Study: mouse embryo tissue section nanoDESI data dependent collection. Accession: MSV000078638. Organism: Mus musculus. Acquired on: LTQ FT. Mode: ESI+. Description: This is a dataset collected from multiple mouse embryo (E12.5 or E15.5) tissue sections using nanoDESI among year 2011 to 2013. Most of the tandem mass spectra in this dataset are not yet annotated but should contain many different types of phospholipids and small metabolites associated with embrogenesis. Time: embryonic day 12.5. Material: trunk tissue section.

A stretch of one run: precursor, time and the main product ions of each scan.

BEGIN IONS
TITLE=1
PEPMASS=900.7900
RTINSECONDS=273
841.4249 100
825.7838 82
616.4233 78
772.7021 76
832.6249 73
773.5969 70
813.6235 70
840.3588 65
842.5280 65
437.2228 52
615.3330 48
815.5809 44
754.3470 42
833.6260 42
802.3627 42
812.6985 39
753.6333 38
782.4136 38
END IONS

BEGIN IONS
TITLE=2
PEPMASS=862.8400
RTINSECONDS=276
803.4917 100
802.5126 75
804.5118 67
679.5689 18
794.5431 18
801.4904 18
805.5259 13
678.5607 12
785.6544 11
788.6418 11
787.7458 10
680.5736 8
786.6119 8
793.4568 8
775.5170 7
774.5065 7
578.3311 6
725.5171 5
END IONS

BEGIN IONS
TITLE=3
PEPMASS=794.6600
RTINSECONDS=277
751.5031 100
538.3905 60
735.5535 60
750.5211 38
725.5734 25
734.4896 18
509.2929 14
512.4099 13
465.3200 11
496.3093 9
669.5990 9
539.4172 8
752.6211 7
611.5649 6
670.5568 5
510.3682 5
736.8055 5
511.3287 5
END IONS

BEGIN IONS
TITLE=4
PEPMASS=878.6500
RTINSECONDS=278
818.5717 100
809.4951 92
819.5040 47
791.5225 41
817.8340 33
820.5624 18
810.6525 17
804.4913 12
694.4861 11
695.4623 11
801.5529 9
792.5374 7
790.5330 6
803.5913 5
757.4865 4
730.6638 4
594.2779 4
835.5762 4
END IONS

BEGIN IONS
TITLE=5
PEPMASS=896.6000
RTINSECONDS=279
784.5486 100
783.5211 88
828.5192 88
827.4584 81
837.5420 80
838.5852 43
836.5531 42
809.5177 39
756.6178 37
798.4799 29
782.5115 28
812.6023 28
822.6222 21
811.5868 21
810.6008 20
835.6067 18
770.4790 16
821.4734 14
END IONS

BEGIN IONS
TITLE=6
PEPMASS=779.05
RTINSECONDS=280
719.4523 100
522.3304 95
735.5551 56
595.4823 43
718.6906 38
720.4618 34
496.2856 26
736.5157 22
523.2859 20
653.6279 20
654.6041 15
734.8331 14
655.5234 14
596.4993 12
457.4436 10
495.4664 10
760.5601 9
494.2539 8
END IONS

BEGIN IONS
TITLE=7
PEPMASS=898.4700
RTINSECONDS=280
839.5219 100
840.5178 99
812.4011 67
830.7025 61
811.5386 60
784.6420 59
838.4449 56
785.8014 45
810.6096 44
824.3429 43
837.4199 41
756.4712 37
786.6951 30
825.1753 30
757.5032 29
772.3943 27
769.3977 27
841.4974 26
END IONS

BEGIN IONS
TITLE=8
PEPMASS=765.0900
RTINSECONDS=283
721.5464 100
508.3571 72
641.6027 56
480.2765 47
720.6948 36
705.5978 31
443.4007 28
507.4350 23
640.6812 21
415.3908 19
722.3917 17
506.4213 17
416.4004 16
437.5033 13
479.2436 12
693.5543 12
441.3890 11
436.7486 11
END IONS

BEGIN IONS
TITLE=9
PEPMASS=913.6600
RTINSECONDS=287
825.5231 100
854.5267 74
844.5338 63
853.5256 60
800.5833 52
852.5863 36
826.5413 35
784.6127 31
838.5731 30
828.6014 27
836.4899 25
799.7590 12
855.5225 12
786.4703 12
729.5671 11
785.6169 11
757.6389 10
827.4630 9
END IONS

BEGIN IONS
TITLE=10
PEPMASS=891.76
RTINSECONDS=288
832.5475 100
831.5233 73
803.4906 40
822.5227 32
830.6407 24
804.4861 16
816.4218 15
707.6020 12
814.4425 12
833.5511 12
778.5284 11
744.4860 9
872.5398 9
743.4895 8
772.5730 8
806.4231 7
762.5583 5
805.3910 5
END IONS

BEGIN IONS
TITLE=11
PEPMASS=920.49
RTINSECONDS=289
772.6130 100
831.4999 96
756.6073 79
833.4955 50
832.5129 47
860.5314 35
850.5251 29
861.5311 28
771.8055 27
859.5928 26
808.5461 25
851.5356 23
773.5857 22
806.5862 21
782.5070 20
757.6439 19
755.7526 17
844.5580 17
END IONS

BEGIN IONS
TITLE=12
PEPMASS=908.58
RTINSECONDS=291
850.5115 100
849.5101 87
782.5333 81
840.4539 77
756.5969 61
762.6110 57
848.7483 54
796.6265 48
822.4955 47
821.5486 47
820.5040 40
834.5464 36
824.6005 28
625.3108 26
725.3303 26
839.3669 24
832.2318 24
772.4589 22
END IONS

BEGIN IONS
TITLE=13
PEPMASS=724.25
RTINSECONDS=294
599.5093 100
600.5361 40
666.5189 29
577.5365 16
664.4159 15
665.4441 14
681.2668 7
578.5676 7
END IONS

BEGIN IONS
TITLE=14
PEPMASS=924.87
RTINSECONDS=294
856.5194 100
812.6653 78
756.5878 71
811.6931 62
782.6171 55
798.5457 55
865.5598 43
855.4601 37
866.6023 28
783.5836 26
836.4332 25
797.7092 25
837.4879 25
813.5751 24
840.5128 22
850.5991 22
784.6061 22
864.4918 21
END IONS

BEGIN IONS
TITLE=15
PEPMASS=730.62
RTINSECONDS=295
670.3467 100
671.3590 37
546.5065 19
669.5170 12
547.5591 7
END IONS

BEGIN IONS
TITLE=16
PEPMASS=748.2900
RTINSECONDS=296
623.5037 100
463.4017 93
464.3534 73
624.5813 65
649.5342 56
465.3951 47
704.7150 47
705.6021 41
689.0024 29
650.3619 29
706.5339 29
729.9602 26
585.0250 25
673.8998 24
679.3877 21
601.1929 20
557.9062 20
672.9095 19
END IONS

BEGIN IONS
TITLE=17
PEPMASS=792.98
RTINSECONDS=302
748.4464 100
749.5449 70
650.4961 45
732.4930 41
733.4657 36
751.6123 33
668.6747 31
750.5872 24
725.6667 22
506.3744 20
538.2226 17
507.3091 16
509.2913 14
651.6552 13
734.4957 13
669.5842 13
508.2133 12
747.4182 11
END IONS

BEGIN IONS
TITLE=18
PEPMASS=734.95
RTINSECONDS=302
675.4009 100
479.4134 75
716.4777 69
609.4381 65
692.5328 54
450.2631 46
506.2252 45
667.7204 42
478.0942 41
588.5245 39
674.1528 39
665.1002 38
480.3584 36
666.1682 35
524.1870 29
676.4299 29
611.4690 29
646.9274 28
END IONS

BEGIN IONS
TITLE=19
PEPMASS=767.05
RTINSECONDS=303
707.4175 100
723.5134 68
725.6014 68
643.5695 62
641.5362 53
708.5737 43
724.5203 30
625.6054 24
722.8112 23
642.5804 19
706.5746 19
721.9633 13
510.3517 11
481.2615 9
583.6271 8
485.4200 7
626.7581 7
421.2998 7
END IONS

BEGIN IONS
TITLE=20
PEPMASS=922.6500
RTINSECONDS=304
834.5155 100
835.5314 48
862.7247 29
774.7133 21
903.4445 20
853.1055 19
861.5261 13
836.7305 13
863.8170 12
809.8132 12
810.7032 11
837.8059 11
768.4752 11
833.4950 11
878.2189 10
854.1289 9
303.0905 9
846.8442 9
END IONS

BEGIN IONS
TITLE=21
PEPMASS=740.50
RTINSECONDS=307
681.5060 100
697.4791 62
680.6213 38
615.4242 25
599.4496 12
557.5753 9
616.3383 6
671.8057 6
672.5033 5
696.2833 5
682.4993 4
577.6462 4
655.7434 4
556.6876 4
END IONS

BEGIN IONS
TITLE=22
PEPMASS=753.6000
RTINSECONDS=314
693.4034 100
695.4353 30
569.5016 25
694.3988 16
571.6345 11
570.6205 6
629.5966 4
END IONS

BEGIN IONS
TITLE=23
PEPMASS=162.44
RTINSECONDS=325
103.0843 100
60.0291 96
102.0527 29
84.9287 9
END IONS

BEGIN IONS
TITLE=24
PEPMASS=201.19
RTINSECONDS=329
140.9034 100
142.0137 14
END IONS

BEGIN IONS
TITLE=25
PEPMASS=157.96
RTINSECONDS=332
88.9871 100
114.0759 21
112.9384 15
72.0309 10
141.0201 8
84.0703 5
115.0592 4
END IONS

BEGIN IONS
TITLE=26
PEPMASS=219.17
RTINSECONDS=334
158.1330 100
146.0773 49
159.1228 25
89.0409 11
150.9446 11
84.9924 9
147.1939 8
END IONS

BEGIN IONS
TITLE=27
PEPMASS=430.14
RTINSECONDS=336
165.0786 100
311.3027 87
317.1237 33
362.2656 28
370.8903 25
369.7320 24
301.7125 23
368.3958 22
387.1983 20
267.9830 17
371.7131 16
411.4360 15
318.1675 15
354.2511 14
193.1319 13
330.3304 13
303.1479 12
246.2211 12
END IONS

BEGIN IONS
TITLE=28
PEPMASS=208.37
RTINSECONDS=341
140.1342 100
137.0737 52
149.0436 32
190.2018 27
151.0738 14
129.1658 13
120.1606 12
138.1199 10
148.0582 10
166.0654 7
150.1287 7
END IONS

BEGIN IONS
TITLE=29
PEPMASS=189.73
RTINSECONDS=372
172.1705 100
144.0707 34
130.0704 26
101.0578 9
118.1236 9
173.1542 8
84.0886 6
145.1592 6
60.0159 6
155.0361 5
END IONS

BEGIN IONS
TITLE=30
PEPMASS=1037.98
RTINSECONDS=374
969.3761 100
961.5251 89
977.8779 85
963.4142 73
903.6268 60
909.5280 60
979.0952 59
953.7726 58
854.6925 53
782.5406 51
951.1769 50
797.4604 47
964.4315 46
757.7300 43
810.6155 42
843.9481 41
979.9500 38
795.6140 37
END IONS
